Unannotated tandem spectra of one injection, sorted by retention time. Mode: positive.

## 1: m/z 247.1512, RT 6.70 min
Product m/z|RA
70.0325|51
83.0287|70
91.0242|27
98.0304|84
107.0328|123
120.0545|127
124.0607|999
125.0648|64
148.0623|214
154.0500|96
165.0891|78
174.1071|28

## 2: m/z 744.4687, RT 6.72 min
Product m/z|RA
194.9835|35
279.1391|5
299.2470|6
360.2130|8
407.2319|6
414.2625|7
551.5030|10
614.3272|12
622.0268|7
632.3443|6
633.3360|8
688.4072|59
689.4088|39
690.4189|17
691.4184|10
744.4686|999

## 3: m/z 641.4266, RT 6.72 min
Product m/z|RA
159.0580|102
173.0378|109
187.0547|445
189.0697|250
205.0672|175
207.0835|131
215.0528|745
217.0690|341
219.0474|534
220.0528|113
233.0655|963
234.0691|223
235.0800|419
243.0515|351
245.0659|126
251.0784|132
261.0610|858
261.1327|252
262.0656|157
263.0779|719
264.0800|180
275.1154|413
279.0721|796
280.0761|114
289.0566|270
289.1318|853
290.1328|208
297.0859|105
307.0694|787
308.0745|182
317.1277|999
318.1290|231
325.0802|151
335.1378|294
363.2099|209
391.2032|388

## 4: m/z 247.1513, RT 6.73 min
Product m/z|RA
70.0327|23
83.0291|64
107.0323|55
120.0544|157
124.0607|999
125.0638|47
148.0626|176
153.0441|30
154.0513|95
165.0905|69

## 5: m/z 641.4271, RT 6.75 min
Product m/z|RA
159.0586|95
173.0380|96
175.0545|112
187.0558|504
189.0715|149
205.0694|115
207.0844|122
215.0532|900
216.0569|136
217.0679|169
219.0480|365
233.0649|693
234.0671|117
235.0806|217
243.0497|356
245.0669|113
261.0617|648
261.1320|223
262.0635|105
263.0769|489
275.1149|295
279.0732|466
280.0760|110
289.0560|98
289.1305|999
290.1349|251
307.0699|527
307.1423|127
308.0724|121
317.1270|940
318.1318|198
325.0804|117
335.1378|201
363.2076|236
391.2037|249
392.2082|95

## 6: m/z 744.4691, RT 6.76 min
Product m/z|RA
194.9818|167
211.1263|29
236.9243|27
307.0683|30
441.3071|26
551.4978|41
552.5091|29
622.0325|63
663.4083|25
688.4036|46
689.4237|60
744.4687|999

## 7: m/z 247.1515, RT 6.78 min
Product m/z|RA
83.0286|41
98.0311|54
103.0244|28
107.0302|69
111.9964|25
120.0539|155
124.0608|999
125.0639|84
148.0638|291
149.0666|58
153.0455|37
154.0505|102
165.0928|65

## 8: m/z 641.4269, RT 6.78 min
Product m/z|RA
159.0589|102
173.0374|115
187.0555|418
189.0706|82
191.0497|86
205.0666|91
215.0529|869
216.0571|87
217.0681|153
219.0482|136
233.0641|442
235.0813|194
243.0497|310
255.2178|82
261.0620|356
261.1359|221
263.0735|139
275.1163|159
279.0730|172
283.2492|156
289.0594|73
289.1306|999
290.1339|213
307.0693|138
307.1422|107
317.1274|908
318.1292|171
325.0827|71
335.1401|152
336.1477|70
345.1234|77
363.2080|262
364.2112|74
391.2055|506
392.2111|121
638.4357|83

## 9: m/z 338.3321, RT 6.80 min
Product m/z|RA
69.0365|417
71.0520|159
79.0219|157
81.0378|571
83.0538|733
85.0692|125
86.0292|227
93.0390|251
95.0550|551
97.0353|470
97.0719|999
100.0465|644
107.0570|481
109.0734|333
111.0527|610
111.0883|408
114.0635|558
121.0743|588
123.0905|138
125.0704|341
128.0802|312
135.0919|917
136.0947|130
139.0873|250
142.0983|136
149.1094|508
153.1044|167
156.1158|225
163.1260|247
167.1221|133
177.1426|149
181.1388|127
296.3185|257
303.2915|235
321.3065|233
338.3335|442

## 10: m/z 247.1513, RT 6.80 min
Product m/z|RA
98.0306|61
103.0245|26
107.0321|55
120.0543|135
124.0608|999
125.0607|35
126.0665|31
137.0455|37
148.0634|224
149.0689|56
153.0414|47
154.0528|62
165.0900|99
172.0969|28
189.0963|51

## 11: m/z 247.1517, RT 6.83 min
Product m/z|RA
83.0301|32
98.0299|68
103.0243|27
107.0326|66
120.0544|122
124.0607|999
125.0625|27
148.0635|282
154.0519|141
165.0916|85

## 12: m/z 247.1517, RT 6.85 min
Product m/z|RA
83.0282|36
98.0320|46
107.0324|81
120.0539|194
124.0606|999
125.0626|67
148.0643|220
154.0508|135
155.0553|22
165.0914|73
172.0912|31
189.0959|20
245.1925|23

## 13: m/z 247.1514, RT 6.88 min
Product m/z|RA
70.0319|36
83.0281|24
98.0306|64
107.0326|108
108.0350|35
120.0535|161
124.0609|999
125.0616|47
131.0233|21
148.0631|251
149.0664|35
153.0419|36
154.0520|120
165.0916|101

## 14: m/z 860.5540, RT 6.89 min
Product m/z|RA
403.1498|5
802.4767|11
804.4872|34
805.4949|12
857.1889|14
858.2162|7
858.5357|227
860.5543|999

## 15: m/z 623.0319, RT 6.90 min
Product m/z|RA
125.9652|45
245.9211|35
269.9232|47
287.9362|48
289.9310|85
290.9151|46
291.9267|51
329.9478|45
331.9437|117
333.9402|43
351.9514|75
352.9366|41
353.9469|58
373.9555|43
391.9668|41
393.9640|259
395.9607|56
411.9754|36
413.9708|149
415.9672|136
455.9832|194
457.9796|63
475.9893|249
477.9859|385
478.9856|37
540.0040|999
541.0075|84
558.0145|334
559.0181|38
623.0314|787

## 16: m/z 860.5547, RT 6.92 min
Product m/z|RA
802.4805|8
804.4955|31
805.5002|12
858.5379|344
860.5531|999

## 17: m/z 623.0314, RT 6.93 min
Product m/z|RA
125.9655|36
247.9185|34
269.9240|47
287.9347|39
289.9319|73
290.9155|40
291.9267|43
311.9365|39
329.9490|41
331.9432|161
333.9402|43
351.9512|100
353.9454|51
373.9564|46
393.9631|238
395.9608|38
413.9706|154
415.9664|135
455.9816|215
457.9764|65
475.9898|235
477.9858|370
478.9813|37
540.0042|999
541.0063|86
558.0155|329
559.0204|35
623.0318|783

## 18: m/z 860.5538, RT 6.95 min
Product m/z|RA
357.1389|10
471.2285|14
527.2917|13
730.4105|13
802.4698|14
803.4931|13
804.4827|44
805.4982|10
857.2072|11
858.1848|13
858.5372|475
860.5530|999

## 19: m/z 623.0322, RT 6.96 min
Product m/z|RA
125.9655|46
269.9226|51
287.9352|47
289.9319|92
290.9150|53
291.9273|40
329.9495|47
331.9439|122
333.9395|37
351.9514|110
353.9464|56
373.9569|47
391.9673|39
393.9635|233
395.9600|52
413.9705|150
415.9666|152
455.9839|229
457.9807|79
475.9887|253
477.9859|423
540.0045|999
541.0076|96
558.0144|328
623.0323|849

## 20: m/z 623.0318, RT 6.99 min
Product m/z|RA
125.9653|53
269.9245|40
287.9349|37
289.9291|84
290.9154|44
291.9253|52
309.9397|33
311.9358|41
329.9480|36
331.9441|129
333.9387|45
351.9508|97
352.9342|34
353.9463|53
373.9563|50
393.9637|258
395.9619|49
413.9698|175
415.9658|151
455.9827|217
457.9777|67
475.9894|259
477.9847|389
478.9822|36
540.0036|999
541.0053|89
558.0139|320
559.0189|35
623.0317|773

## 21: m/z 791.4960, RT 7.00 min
Product m/z|RA
661.3538|6
679.3647|6
735.4340|43
736.4340|23
737.4325|6
791.4954|999

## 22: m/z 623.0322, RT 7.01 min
Product m/z|RA
125.9660|43
245.9211|38
269.9235|48
287.9351|49
289.9300|77
290.9146|57
291.9268|45
311.9366|43
329.9479|54
331.9439|114
333.9400|45
351.9504|94
352.9375|39
353.9471|48
373.9560|37
393.9639|268
395.9588|43
413.9706|175
415.9661|141
455.9829|179
457.9788|66
475.9901|229
477.9849|392
478.9869|41
540.0040|999
541.0072|87
558.0150|344
559.0178|35
623.0317|832

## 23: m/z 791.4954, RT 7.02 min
Product m/z|RA
661.3580|8
679.3646|5
735.4326|49
736.4373|23
737.4443|6
791.4956|999

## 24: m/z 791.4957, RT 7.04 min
Product m/z|RA
661.3572|8
735.4326|60
736.4322|21
737.4332|9
791.4948|999

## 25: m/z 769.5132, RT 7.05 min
Product m/z|RA
181.0296|85
241.0712|128
259.0818|86
269.0674|387
271.0812|66
287.0786|301
288.0829|69
289.0952|94
297.0633|72
305.0905|183
315.0757|547
315.1519|95
316.0791|113
317.0924|119
333.0865|999
334.0907|239
335.0977|92
343.1438|213
344.1437|76
351.0987|440
361.0823|171
361.1544|97
371.1407|298
372.1451|75
379.0939|417
380.0984|96
389.1524|531
390.1553|147
407.1634|125
417.2183|127
435.1570|147
445.2165|451
446.2195|133
463.2263|96
519.2892|113
520.2978|78

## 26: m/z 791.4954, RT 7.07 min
Product m/z|RA
661.3595|8
679.3688|6
735.4318|51
736.4313|19
737.4356|7
791.4958|999

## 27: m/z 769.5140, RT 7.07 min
Product m/z|RA
181.0302|114
241.0691|227
259.0825|88
269.0673|628
271.0815|94
287.0792|307
288.0819|85
289.0957|143
305.0897|189
315.0757|618
315.1475|156
316.0770|119
317.0912|128
333.0872|999
334.0900|177
335.1007|131
343.1447|434
351.0976|606
352.1004|116
361.0821|224
361.1543|172
371.1403|413
372.1433|112
379.0928|544
380.0981|129
389.1527|602
389.2259|82
390.1542|143
407.1632|143
417.2192|249
435.1613|164
445.2168|500
446.2201|164
463.2294|129
491.2989|100
519.2925|203

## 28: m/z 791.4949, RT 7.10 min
Product m/z|RA
661.3530|12
735.4312|58
736.4378|21
791.4946|999

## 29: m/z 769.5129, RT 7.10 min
Product m/z|RA
181.0286|179
213.0733|112
227.0540|93
241.0707|244
259.0820|146
269.0664|999
270.0704|166
287.0804|428
289.0925|114
297.0627|115
305.0894|159
315.0758|515
315.1476|302
316.0770|89
317.0926|94
333.0868|557
334.0942|170
343.1448|560
344.1496|169
351.0987|295
361.0860|110
361.1537|236
371.1421|499
372.1482|102
379.0940|362
389.1514|602
389.2237|154
417.2190|547
418.2267|128
435.1566|242
445.2150|567
446.2198|200
463.2305|135
491.3019|163
519.2905|266
520.2955|105

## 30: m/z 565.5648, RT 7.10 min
Product m/z|RA
281.2809|117
282.2666|942
283.2689|214
284.2815|43
299.2936|174
300.2987|46
309.3134|159
310.2997|999
311.3036|259
312.3091|33
327.3267|174
328.3300|37
565.5590|38

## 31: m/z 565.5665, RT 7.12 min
Product m/z|RA
281.2827|149
282.2665|994
283.2702|218
284.2749|46
299.2943|146
300.2956|43
309.3151|147
310.3001|999
311.3021|259
312.3081|42
327.3267|191
328.3313|37
565.5602|59

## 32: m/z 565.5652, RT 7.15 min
Product m/z|RA
281.2827|159
282.2675|895
283.2698|204
284.2786|23
299.2935|173
300.2968|43
309.3141|126
310.2985|999
311.3034|201
327.3268|161
328.3288|39
565.5625|42

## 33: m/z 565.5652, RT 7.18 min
Product m/z|RA
281.2829|186
282.2668|999
283.2691|225
284.2770|30
299.2939|184
300.2970|45
309.3160|155
310.2992|895
311.3031|234
312.3089|47
327.3252|198
328.3293|42
565.5592|34

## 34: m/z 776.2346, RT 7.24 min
Product m/z|RA
73.0137|32
149.0220|74
167.0343|90
223.0466|289
224.0463|84
225.0268|142
266.9870|31
281.0371|123
284.9965|262
285.9955|38
286.9979|40
297.0699|85
298.0706|32
299.0493|423
300.0508|136
301.0481|58
303.0097|34
341.0084|107
342.0078|46
342.9995|35
355.0609|999
356.0608|372
357.0582|205
359.0207|408
360.0195|117
361.0190|99
371.0930|313
372.0950|123
373.0827|95
415.0317|59
416.0320|28
429.0838|225
430.0826|100
431.0816|77
445.1152|107
446.1113|35

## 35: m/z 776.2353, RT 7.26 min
Product m/z|RA
73.0133|58
149.0217|71
167.0341|97
223.0462|298
224.0484|76
225.0273|144
266.9846|85
281.0379|145
282.0410|50
284.9962|251
285.9971|53
297.0711|87
298.0705|35
299.0502|569
300.0514|130
301.0477|86
303.0072|47
341.0079|108
342.0117|34
344.9658|35
355.0614|999
356.0611|357
357.0590|237
358.0587|44
359.0186|408
360.0202|158
361.0203|86
371.0920|231
372.0938|95
373.0862|96
415.0293|59
429.0821|208
430.0862|113
431.0790|75
445.1133|50
446.1145|41

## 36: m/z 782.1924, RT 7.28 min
Product m/z|RA
105.0412|56
122.0690|69
149.0217|50
167.0357|55
194.9813|53
221.0639|55
223.0439|104
224.0462|90
225.0248|76
225.0475|52
226.0255|58
284.9974|205
285.9976|62
286.9925|79
299.0507|248
300.0501|113
301.0479|170
302.0505|54
342.9994|71
355.0583|212
356.0604|197
357.0589|373
358.0594|210
359.0221|111
360.0196|148
361.0170|228
362.0237|106
372.0964|85
373.0873|75
374.0989|72
417.0267|83
430.0845|65
431.0818|100
432.0813|82
447.1087|51
782.1897|999

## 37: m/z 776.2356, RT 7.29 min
Product m/z|RA
149.0218|111
167.0351|89
223.0464|259
224.0467|65
225.0265|145
266.9863|57
281.0378|146
282.0410|51
284.9945|241
285.9973|69
286.9943|38
297.0696|99
299.0489|516
300.0497|110
301.0482|101
341.0067|125
343.0040|33
355.0611|999
356.0608|330
357.0588|193
358.0615|46
359.0187|358
360.0224|107
361.0180|78
371.0937|250
372.0898|94
373.0865|79
374.0778|37
415.0286|62
416.0316|40
429.0844|195
430.0828|120
431.0799|61
445.1136|79
446.1168|36
447.1090|35

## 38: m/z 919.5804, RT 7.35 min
Product m/z|RA
863.5144|27
864.5123|13
919.5792|999

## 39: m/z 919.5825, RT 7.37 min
Product m/z|RA
685.4336|7
863.5195|33
864.5092|13
919.5801|999

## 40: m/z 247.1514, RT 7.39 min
Product m/z|RA
98.0307|56
103.0264|25
107.0324|92
120.0548|131
124.0610|999
125.0624|34
148.0641|204
153.0442|31
154.0504|74
165.0919|78

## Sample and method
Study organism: Skin microbe isolates
Acquired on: impact HD
Sample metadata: material: culture extract of skin isolate; medium: TSB; setting: human skin isolate; extract: SPE HLB, 100% MeOH elution
Study: Human Skin Microbiome Isolates
